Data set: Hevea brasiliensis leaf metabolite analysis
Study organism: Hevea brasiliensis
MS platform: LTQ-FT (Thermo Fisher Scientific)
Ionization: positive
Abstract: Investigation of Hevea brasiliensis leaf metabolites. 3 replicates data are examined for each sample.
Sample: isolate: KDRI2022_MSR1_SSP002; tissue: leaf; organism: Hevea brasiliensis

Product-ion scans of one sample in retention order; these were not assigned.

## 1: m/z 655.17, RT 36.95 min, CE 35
207.15 29; 369.05 36; 411.15 12; 443.22 33; 457.35 12; 460.30 32; 475.35 18; 481.12 13;
503.14 13; 513.18 16; 561.13 24; 565.03 13; 577.57 20; 609.09 50; 623.24 100; 624.33 11;
625.28 27; 637.22 78

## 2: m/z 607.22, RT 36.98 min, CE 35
363.27 11; 380.14 9; 381.21 4; 385.17 6; 392.20 13; 393.26 5; 395.20 100; 396.20 4;
406.30 4; 410.15 96; 411.13 18; 423.14 10; 529.18 8; 545.21 5; 559.14 26; 575.21 7;
577.23 95; 589.22 23

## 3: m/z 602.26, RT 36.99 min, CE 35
288.93 9; 345.45 12; 346.33 8; 479.33 17; 504.52 16; 511.50 9; 543.33 10; 554.45 8;
555.41 9; 564.22 100; 571.40 9; 572.62 13; 575.15 10; 578.32 21; 580.14 13; 583.84 16;
585.97 31; 593.28 15

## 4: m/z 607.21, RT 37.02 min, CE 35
363.21 10; 380.14 5; 381.20 5; 385.12 3; 392.18 10; 393.18 3; 395.22 100; 396.22 3;
406.09 2; 410.14 57; 411.25 10; 423.13 5; 529.10 4; 541.20 3; 559.20 15; 575.16 6;
577.19 60; 589.17 16

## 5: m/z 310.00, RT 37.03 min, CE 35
175.03 3; 177.09 5; 201.99 10; 203.97 19; 208.09 5; 209.06 7; 210.08 3; 211.09 3;
239.99 3; 244.08 30; 245.10 5; 246.07 57; 247.09 8; 267.94 53; 282.01 100

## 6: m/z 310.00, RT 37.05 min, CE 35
175.04 3; 177.09 5; 180.07 2; 201.98 10; 204.07 19; 208.15 5; 209.10 6; 210.09 2;
211.12 3; 240.00 2; 244.08 28; 245.20 8; 246.05 56; 247.06 9; 267.95 46; 281.98 100

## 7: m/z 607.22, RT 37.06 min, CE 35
363.17 10; 392.12 4; 395.18 100; 396.17 2; 410.11 22; 411.14 3; 559.23 6; 575.25 3;
577.20 22; 589.20 6

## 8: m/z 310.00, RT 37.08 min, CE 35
174.95 3; 177.00 5; 180.15 3; 202.06 9; 204.02 19; 208.09 6; 209.08 6; 210.07 3;
211.12 3; 240.10 3; 244.05 29; 245.22 7; 246.07 56; 247.14 8; 267.94 52; 282.01 100

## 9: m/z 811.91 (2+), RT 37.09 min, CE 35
666.28 14; 667.01 8; 680.24 51; 680.86 26; 681.47 9; 722.86 11; 723.53 8; 728.20 7;
736.83 100; 737.51 62; 788.67 29; 793.74 11; 802.21 10; 1066.52 9; 1164.49 8; 1165.53 21;
1166.55 10; 1222.52 8

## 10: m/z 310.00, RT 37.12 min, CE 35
174.97 3; 177.04 6; 180.12 3; 202.07 9; 203.99 20; 208.06 6; 209.08 6; 210.07 3;
211.16 2; 225.06 2; 239.96 3; 244.05 30; 245.25 7; 246.06 58; 247.09 8; 267.91 53;
282.02 100

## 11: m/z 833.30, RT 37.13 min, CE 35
409.13 22; 415.15 15; 423.16 35; 427.26 10; 429.26 11; 455.30 13; 605.25 38; 607.31 12;
636.07 100; 637.19 50; 713.14 24; 785.21 29; 803.26 90; 811.60 20; 814.71 11; 815.37 82;
823.80 19; 824.50 15

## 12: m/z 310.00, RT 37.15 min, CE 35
175.03 3; 177.00 5; 180.12 2; 201.99 10; 203.97 17; 208.10 5; 209.18 7; 210.28 3;
211.19 3; 225.06 2; 240.00 3; 244.07 29; 245.18 7; 246.06 58; 247.14 9; 267.94 53;
282.02 100

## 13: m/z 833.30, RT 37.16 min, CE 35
409.14 20; 415.20 14; 423.11 31; 455.31 14; 605.25 44; 607.32 11; 636.07 100; 637.27 48;
713.15 19; 785.23 28; 803.22 83; 804.22 11; 810.22 14; 811.77 12; 815.35 88; 816.62 13;
823.79 18; 824.53 20

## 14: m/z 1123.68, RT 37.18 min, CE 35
863.50 2; 994.59 8; 1037.64 4; 1065.61 100; 1066.71 3; 1095.64 3; 1105.64 24

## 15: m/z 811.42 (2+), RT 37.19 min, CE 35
665.84 6; 666.53 11; 679.82 23; 680.53 35; 722.72 14; 736.65 100; 737.46 22; 788.19 19;
789.05 4; 793.17 6; 794.03 6; 801.76 4; 1065.52 7; 1066.48 5; 1164.56 14; 1165.55 14;
1221.51 6; 1222.59 6

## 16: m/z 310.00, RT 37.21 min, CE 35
175.02 3; 177.06 6; 180.10 2; 201.99 10; 203.94 17; 208.10 5; 209.11 7; 210.07 2;
211.13 3; 225.04 2; 239.98 3; 244.06 31; 245.18 7; 246.07 58; 247.05 9; 267.91 54;
282.02 100

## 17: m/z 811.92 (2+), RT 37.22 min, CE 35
666.28 8; 667.04 5; 680.27 33; 681.03 19; 723.06 14; 728.57 4; 737.02 100; 738.02 8;
788.59 18; 793.25 3; 794.11 7; 802.52 5; 995.48 3; 1066.51 5; 1164.55 5; 1165.55 12;
1166.50 8; 1222.59 6

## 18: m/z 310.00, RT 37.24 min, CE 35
175.01 2; 177.03 6; 180.07 2; 202.08 10; 203.97 18; 208.11 4; 209.11 7; 210.18 2;
211.14 2; 240.05 3; 244.07 27; 245.24 7; 246.08 55; 247.13 8; 267.95 52; 282.01 100

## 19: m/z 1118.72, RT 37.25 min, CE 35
499.42 7; 513.17 9; 557.85 9; 679.30 10; 709.27 84; 726.28 9; 739.30 100; 741.17 12;
866.30 6; 922.17 17; 923.37 21; 924.41 8; 1059.47 6; 1071.28 10; 1086.11 6; 1089.34 6;
1100.32 10; 1104.02 7

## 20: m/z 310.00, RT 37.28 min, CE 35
174.92 3; 177.04 5; 202.03 10; 204.03 18; 208.08 5; 209.10 7; 210.13 3; 211.16 3;
225.07 2; 239.95 3; 244.07 30; 245.06 7; 246.06 60; 247.09 9; 267.90 51; 282.02 100

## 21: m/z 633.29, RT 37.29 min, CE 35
287.23 2; 460.21 14; 478.12 6; 510.22 53; 601.16 100

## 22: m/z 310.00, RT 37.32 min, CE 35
174.95 3; 176.98 6; 180.04 2; 201.98 10; 203.95 18; 208.10 5; 209.11 7; 210.09 3;
211.06 3; 224.98 2; 240.07 3; 244.06 31; 245.19 9; 246.06 57; 247.06 9; 267.94 54;
281.97 100

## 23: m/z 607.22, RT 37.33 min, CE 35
363.17 13; 380.14 3; 381.27 4; 392.12 8; 393.22 3; 395.25 100; 396.36 3; 410.17 54;
411.21 8; 423.13 5; 529.26 3; 541.22 2; 559.29 11; 575.25 5; 576.58 5; 577.22 48;
589.17 17; 591.28 2

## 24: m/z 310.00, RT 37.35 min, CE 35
174.97 3; 177.01 6; 180.11 3; 202.02 10; 204.05 20; 208.08 5; 209.16 7; 210.08 2;
211.04 4; 225.00 2; 240.01 3; 244.05 30; 245.22 6; 246.06 58; 247.14 9; 267.96 57;
281.98 100

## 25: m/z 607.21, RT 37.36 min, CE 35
363.18 12; 380.11 4; 381.15 4; 385.20 3; 392.16 9; 393.23 3; 395.20 100; 396.13 3;
410.14 54; 411.17 8; 423.19 4; 529.29 3; 541.20 3; 545.17 2; 559.21 13; 575.32 5;
577.19 53; 589.32 14

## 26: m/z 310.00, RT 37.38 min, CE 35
175.00 3; 177.00 6; 180.13 2; 202.01 10; 204.01 19; 208.07 5; 209.09 7; 210.09 3;
211.16 3; 225.07 3; 240.02 3; 244.07 28; 245.19 10; 246.07 57; 247.16 9; 267.98 54;
281.98 100

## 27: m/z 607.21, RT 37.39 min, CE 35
363.18 9; 380.10 3; 381.16 3; 392.15 6; 395.21 100; 396.20 3; 410.12 39; 411.24 8;
423.17 2; 529.22 2; 559.15 10; 575.23 4; 577.20 39; 589.21 10

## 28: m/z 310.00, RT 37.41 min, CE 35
175.09 3; 176.99 5; 180.03 2; 202.03 8; 204.03 19; 208.16 5; 209.10 7; 210.14 2;
211.17 3; 225.04 2; 239.94 3; 244.05 30; 245.22 7; 246.05 59; 247.12 9; 267.94 56;
282.02 100

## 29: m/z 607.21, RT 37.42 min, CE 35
363.16 10; 392.20 4; 395.23 100; 396.20 3; 410.10 23; 411.14 4; 423.04 2; 559.36 6;
575.25 4; 577.22 25; 589.34 6

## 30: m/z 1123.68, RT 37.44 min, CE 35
863.43 2; 994.62 7; 1037.59 4; 1065.65 100; 1066.61 4; 1095.63 3; 1105.65 26

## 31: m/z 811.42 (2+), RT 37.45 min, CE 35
666.15 12; 667.02 4; 680.14 52; 680.98 12; 722.93 17; 736.72 100; 737.52 21; 787.85 6;
788.57 16; 793.66 8; 801.74 4; 1065.49 6; 1066.55 5; 1164.51 13; 1165.53 15; 1166.54 4;
1221.51 5; 1222.57 6

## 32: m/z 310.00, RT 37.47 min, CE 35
175.05 2; 177.01 6; 180.13 2; 202.00 9; 204.05 20; 208.06 5; 209.09 6; 210.10 3;
211.18 3; 239.98 4; 244.07 28; 245.07 5; 246.07 56; 247.05 8; 267.91 54; 281.99 100

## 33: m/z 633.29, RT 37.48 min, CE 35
287.16 2; 460.23 12; 478.11 6; 510.17 20; 601.21 100

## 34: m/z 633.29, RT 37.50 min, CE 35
287.15 3; 460.29 13; 478.10 6; 510.17 22; 601.20 100

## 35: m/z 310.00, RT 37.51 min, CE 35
175.06 2; 177.05 6; 180.17 3; 201.94 10; 203.95 17; 208.15 5; 209.14 5; 210.06 2;
211.18 3; 225.01 2; 240.04 3; 244.09 27; 245.14 6; 246.07 53; 247.12 8; 267.95 53;
282.00 100

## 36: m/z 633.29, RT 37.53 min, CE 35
287.17 4; 460.24 12; 478.13 6; 510.19 21; 601.20 100

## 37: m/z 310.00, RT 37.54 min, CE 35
175.08 3; 176.99 7; 180.07 3; 202.00 9; 203.96 20; 208.06 5; 209.11 7; 210.10 3;
211.06 3; 225.00 2; 240.08 3; 244.05 29; 245.08 6; 246.05 58; 247.12 8; 268.00 54;
282.01 100

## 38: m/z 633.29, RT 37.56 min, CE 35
287.23 3; 460.30 12; 478.14 6; 510.19 21; 601.19 100

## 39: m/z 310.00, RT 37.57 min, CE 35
175.06 3; 177.05 6; 180.01 2; 202.10 10; 204.04 20; 208.07 5; 209.09 6; 210.08 2;
211.09 3; 225.07 2; 240.02 3; 244.04 31; 245.22 8; 246.07 55; 247.16 8; 267.92 55;
282.02 100

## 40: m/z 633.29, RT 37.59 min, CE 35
287.22 2; 460.21 12; 478.24 6; 510.16 22; 601.20 100

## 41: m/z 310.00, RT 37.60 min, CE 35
174.99 3; 176.97 6; 180.18 2; 202.00 9; 204.01 19; 208.08 4; 209.08 6; 210.06 3;
211.14 3; 240.05 3; 244.05 30; 245.17 8; 246.06 56; 247.14 9; 267.35 3; 268.03 50;
281.95 100

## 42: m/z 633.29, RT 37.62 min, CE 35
287.13 3; 460.24 12; 478.11 5; 510.24 22; 601.19 100

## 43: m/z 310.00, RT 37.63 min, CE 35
174.97 3; 177.05 5; 179.98 2; 202.01 10; 204.04 18; 208.13 5; 209.12 6; 210.10 2;
211.06 3; 224.94 2; 240.05 3; 244.04 29; 245.21 7; 246.05 54; 247.13 7; 267.93 52;
282.00 100

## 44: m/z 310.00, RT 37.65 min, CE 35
175.09 3; 177.01 5; 180.13 2; 202.06 10; 204.00 17; 208.09 4; 209.09 6; 210.10 3;
211.15 3; 224.97 2; 240.04 3; 244.07 27; 245.18 7; 246.06 53; 247.11 8; 267.91 51;
281.97 100

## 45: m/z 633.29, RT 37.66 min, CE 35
287.12 2; 460.24 11; 478.12 5; 510.17 21; 601.19 100; 615.11 3

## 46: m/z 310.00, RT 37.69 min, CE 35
175.00 2; 176.95 5; 180.08 3; 202.08 10; 204.00 19; 208.10 4; 209.16 6; 210.10 2;
211.12 3; 224.93 2; 240.01 3; 244.06 29; 245.20 5; 246.06 57; 247.07 8; 267.92 54;
282.02 100

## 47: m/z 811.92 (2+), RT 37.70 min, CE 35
666.28 15; 667.03 10; 680.28 54; 681.07 34; 723.09 21; 736.83 100; 737.52 73; 788.39 15;
789.06 16; 794.10 12; 802.20 11; 1065.48 5; 1066.52 9; 1164.48 9; 1165.51 21; 1166.54 13;
1222.58 9; 1223.61 6

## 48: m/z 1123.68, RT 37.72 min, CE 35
863.50 3; 994.59 7; 1037.66 4; 1065.61 100; 1066.65 3; 1095.64 3; 1105.65 24

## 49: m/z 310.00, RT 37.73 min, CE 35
175.04 3; 177.09 5; 202.00 8; 203.97 19; 208.08 5; 209.12 6; 210.11 2; 211.12 3;
225.02 2; 240.04 3; 244.06 29; 245.22 7; 246.07 57; 247.16 7; 268.03 51; 282.01 100

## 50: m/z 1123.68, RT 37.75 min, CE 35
863.52 2; 994.60 8; 1037.61 4; 1065.62 100; 1066.65 3; 1095.65 4; 1105.63 24

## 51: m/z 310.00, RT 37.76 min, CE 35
175.11 3; 177.06 6; 180.09 3; 201.99 9; 204.05 19; 208.08 5; 209.09 7; 210.08 2;
211.14 3; 225.03 3; 240.04 3; 244.07 28; 245.19 7; 246.07 59; 247.14 8; 267.92 53;
282.00 100

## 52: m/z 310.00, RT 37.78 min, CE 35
175.03 3; 176.97 5; 180.04 2; 202.07 10; 204.01 17; 208.05 5; 209.10 6; 210.12 3;
211.07 3; 225.06 2; 240.06 2; 244.03 28; 245.20 6; 246.06 56; 247.14 8; 267.94 53;
282.00 100

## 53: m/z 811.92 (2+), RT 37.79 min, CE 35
666.17 10; 666.86 12; 680.25 42; 681.03 49; 722.83 10; 723.48 10; 736.77 69; 737.54 100;
788.75 29; 789.57 7; 793.79 10; 794.56 9; 1066.48 8; 1164.53 8; 1165.55 17; 1166.61 16;
1222.60 8; 1223.58 8

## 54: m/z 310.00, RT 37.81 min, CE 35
175.04 2; 177.01 6; 180.17 2; 201.98 10; 203.96 20; 208.15 5; 209.09 6; 210.09 2;
211.07 3; 225.02 2; 239.97 3; 244.06 28; 245.11 6; 246.07 56; 247.14 8; 267.94 53;
282.00 100

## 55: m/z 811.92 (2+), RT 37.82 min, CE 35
666.33 15; 667.15 5; 680.30 47; 681.02 30; 722.87 14; 723.61 8; 736.82 100; 737.51 73;
788.68 25; 793.68 10; 794.37 5; 802.26 9; 1066.51 9; 1164.50 8; 1165.55 19; 1166.58 11;
1222.61 7; 1223.58 5

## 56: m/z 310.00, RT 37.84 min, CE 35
175.08 3; 177.06 5; 180.14 2; 202.00 9; 203.98 19; 208.11 4; 209.11 6; 210.20 2;
211.18 4; 224.87 3; 240.04 3; 244.07 30; 245.20 7; 246.03 54; 247.13 9; 267.94 52;
281.98 100

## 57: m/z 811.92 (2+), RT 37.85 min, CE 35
666.31 13; 667.02 11; 680.28 54; 681.03 37; 722.82 13; 723.55 16; 736.75 88; 737.50 100;
788.70 27; 789.57 7; 793.79 13; 794.64 9; 802.25 9; 1066.49 10; 1164.58 9; 1165.56 20;
1166.58 13; 1222.59 9

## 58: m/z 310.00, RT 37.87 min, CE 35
175.08 3; 177.07 6; 180.05 2; 201.98 10; 203.98 20; 208.04 5; 209.08 6; 210.07 4;
211.15 3; 224.89 3; 240.01 3; 244.05 30; 245.20 7; 246.06 58; 247.06 8; 267.92 56;
281.98 100

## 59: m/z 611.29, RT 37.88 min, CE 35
195.12 12; 196.10 7; 236.17 6; 365.26 5; 366.24 11; 367.25 7; 369.22 10; 397.26 40;
398.28 82; 399.28 39; 436.24 7; 437.22 12; 438.18 5; 448.26 38; 449.26 100; 450.23 48;
578.31 21; 579.26 20

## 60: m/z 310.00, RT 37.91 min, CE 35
175.05 3; 176.93 6; 180.10 2; 201.96 9; 203.98 19; 208.09 5; 209.17 6; 210.17 3;
211.05 3; 225.07 2; 240.02 3; 244.06 29; 245.19 7; 246.05 57; 247.05 8; 267.94 53;
281.97 100
